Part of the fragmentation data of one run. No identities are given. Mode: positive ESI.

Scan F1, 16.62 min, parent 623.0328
623.032 999
558.017 264
540.008 817
477.992 398
475.994 242
455.989 309
415.972 203
413.977 260
393.972 319
373.964 114
353.954 110
351.962 150
331.955 192
289.944 177
125.991 99

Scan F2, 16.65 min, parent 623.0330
623.031 999
558.019 297
540.007 863
477.990 412
475.994 310
455.986 295
415.974 197
413.977 236
393.971 369
373.965 125
351.961 200
333.952 105
331.954 288
289.941 200
269.938 140
248.982 96
125.992 122

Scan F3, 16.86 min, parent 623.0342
623.031 999
558.018 227
540.005 670
477.990 409
475.993 298
455.990 247
415.974 129
413.978 218
393.971 339
352.944 114
351.962 151
331.955 310
290.928 143
289.943 206

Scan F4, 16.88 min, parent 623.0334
623.033 999
558.017 289
540.005 815
477.989 362
475.995 267
455.990 309
415.974 227
413.979 267
393.972 522
351.962 209
331.955 228
269.935 128

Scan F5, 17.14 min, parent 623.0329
623.032 999
558.018 262
540.005 792
477.990 326
475.993 279
455.988 242
415.974 203
413.979 159
393.970 332
331.953 161
290.927 128
289.944 176
125.991 116

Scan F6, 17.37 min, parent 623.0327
623.029 999
558.015 215
540.007 687
477.990 367
475.995 224
457.985 132
455.985 187
415.971 193
413.977 276
393.972 344
351.958 140
331.955 242

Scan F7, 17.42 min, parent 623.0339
623.033 999
558.020 283
540.005 728
477.989 402
475.994 368
455.990 205
415.971 168
413.978 254
393.972 385
351.961 144
331.953 255
289.941 175
274.932 127
269.938 165

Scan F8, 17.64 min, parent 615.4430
615.445 999
613.341 166
90.977 55

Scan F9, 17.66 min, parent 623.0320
623.031 999
558.015 364
540.007 763
477.989 542
475.994 359
455.986 296
415.973 197
393.970 498
331.954 351
289.944 153

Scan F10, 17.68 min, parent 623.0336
623.031 999
558.015 317
540.007 748
477.990 345
475.991 220
455.986 281
415.973 201
413.978 228
393.971 447
351.961 183
331.954 169
289.941 149
125.991 149

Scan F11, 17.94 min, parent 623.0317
623.030 990
558.018 243
540.006 999
477.990 482
475.994 365
455.988 292
415.972 269
413.976 276
393.970 380
331.955 306
289.943 224

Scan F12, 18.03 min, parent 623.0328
623.032 999
540.006 603
477.989 356
475.993 224
393.970 298
331.954 184
125.992 129

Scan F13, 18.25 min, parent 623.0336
623.030 999
558.016 225
540.005 725
477.990 331
475.993 235
455.987 192
415.974 210
413.978 133
393.971 381
351.960 144
331.955 233
289.942 133

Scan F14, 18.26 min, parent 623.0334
623.031 999
540.008 819
477.992 443
475.995 468
455.988 246
415.975 238
413.978 267
393.970 340
331.953 297
289.946 155
269.937 161

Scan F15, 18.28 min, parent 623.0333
623.031 999
558.015 202
540.007 618
477.990 458
475.993 256
455.988 220
413.975 224
393.970 324
331.951 235

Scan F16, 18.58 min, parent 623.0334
623.031 999
558.016 356
540.006 704
477.990 361
475.993 258
393.971 261
351.960 203
331.955 230

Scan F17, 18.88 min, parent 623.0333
623.034 999
558.020 193
540.005 634
477.993 252
455.985 220
413.978 214
393.971 363

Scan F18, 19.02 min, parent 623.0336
623.031 999
540.009 937
477.990 555
393.971 451
331.954 320

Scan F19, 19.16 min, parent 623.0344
623.033 999
540.007 757
477.993 378

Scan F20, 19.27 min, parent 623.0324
623.033 999
540.005 797
477.988 453
455.990 381

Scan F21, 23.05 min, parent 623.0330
623.030 999
558.016 276
541.007 86
540.005 661
477.988 371
475.993 262
455.985 215
415.973 147
413.975 219
411.982 82
393.971 352
373.963 106
351.959 158
333.947 81
331.954 243
291.938 104
290.927 105
289.943 166
125.991 138

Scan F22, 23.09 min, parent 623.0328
623.030 999
558.015 323
540.006 690
477.989 442
475.995 331
455.988 380
415.972 269
413.978 293
395.966 91
393.971 418
353.954 114
352.947 87
351.961 208
331.954 339
311.947 86
291.938 122
290.928 145
289.942 214
287.947 107
269.936 125
186.963 100
125.991 136

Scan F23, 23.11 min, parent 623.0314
623.032 999
558.017 286
540.006 725
477.991 482
475.993 278
455.987 293
415.974 217
413.977 265
393.971 428
353.957 114
351.959 227
333.951 90
331.953 226
329.959 92
311.948 102
291.938 128
290.929 156
289.943 218
287.947 88
274.931 97
269.936 127
125.991 132

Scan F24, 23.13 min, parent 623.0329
623.032 999
558.017 367
541.008 111
540.006 879
477.990 494
475.993 386
455.989 333
415.975 276
413.975 290
393.971 531
353.955 122
351.962 236
333.951 134
331.954 267
311.948 110
291.939 142
290.929 124
289.944 203
269.937 154
267.942 111
186.965 108
125.991 156

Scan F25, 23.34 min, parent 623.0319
623.031 999
558.017 356
541.007 133
540.007 912
477.990 627
475.993 427
457.984 120
455.987 423
415.973 322
413.976 361
393.970 617
353.955 132
351.961 254
331.954 413
329.958 133
311.948 148
291.938 118
290.928 178
289.943 249
287.947 116
269.937 154
125.991 171

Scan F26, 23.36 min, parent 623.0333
623.032 999
558.017 380
541.007 116
540.006 935
477.989 549
475.994 355
457.987 109
455.987 326
415.971 262
413.977 275
393.971 494
373.963 108
353.956 105
351.961 219
333.948 114
331.954 321
329.959 117
291.938 112
290.929 158
289.943 209
269.937 155
125.992 147

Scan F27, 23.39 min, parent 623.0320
623.031 999
558.018 299
541.011 110
540.007 787
477.990 491
475.995 340
457.983 98
455.988 302
415.974 267
413.978 271
393.971 470
353.959 100
351.961 229
331.954 302
329.959 92
291.939 123
290.927 113
289.944 225
287.947 91
274.933 96
269.938 123
125.992 123

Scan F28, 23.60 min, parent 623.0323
623.032 999
558.017 307
541.011 109
540.006 785
477.990 533
475.995 401
457.984 115
455.987 381
415.972 241
413.977 330
393.971 542
373.965 107
353.956 111
351.961 255
333.949 102
331.954 267
311.949 103
291.941 117
290.927 132
289.944 176
269.937 176
125.992 141

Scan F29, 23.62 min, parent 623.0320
623.032 999
558.017 388
541.007 133
540.006 881
477.989 545
475.995 316
457.985 98
455.986 355
415.973 243
413.978 277
393.971 468
373.964 112
353.956 97
351.961 217
331.954 304
291.939 137
290.928 114
289.944 172
287.947 95
274.933 99
269.937 159
125.992 122

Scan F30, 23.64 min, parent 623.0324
623.031 999
558.017 345
541.010 128
540.007 984
477.990 575
475.995 401
457.983 120
455.988 328
415.973 319
413.977 346
393.971 540
353.957 111
351.961 237
333.950 112
331.954 396
329.958 129
291.939 149
290.928 122
289.944 217
287.948 100
269.937 192
125.991 128

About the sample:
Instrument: impact II
Run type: blank
Method: positive mode, impact II
Data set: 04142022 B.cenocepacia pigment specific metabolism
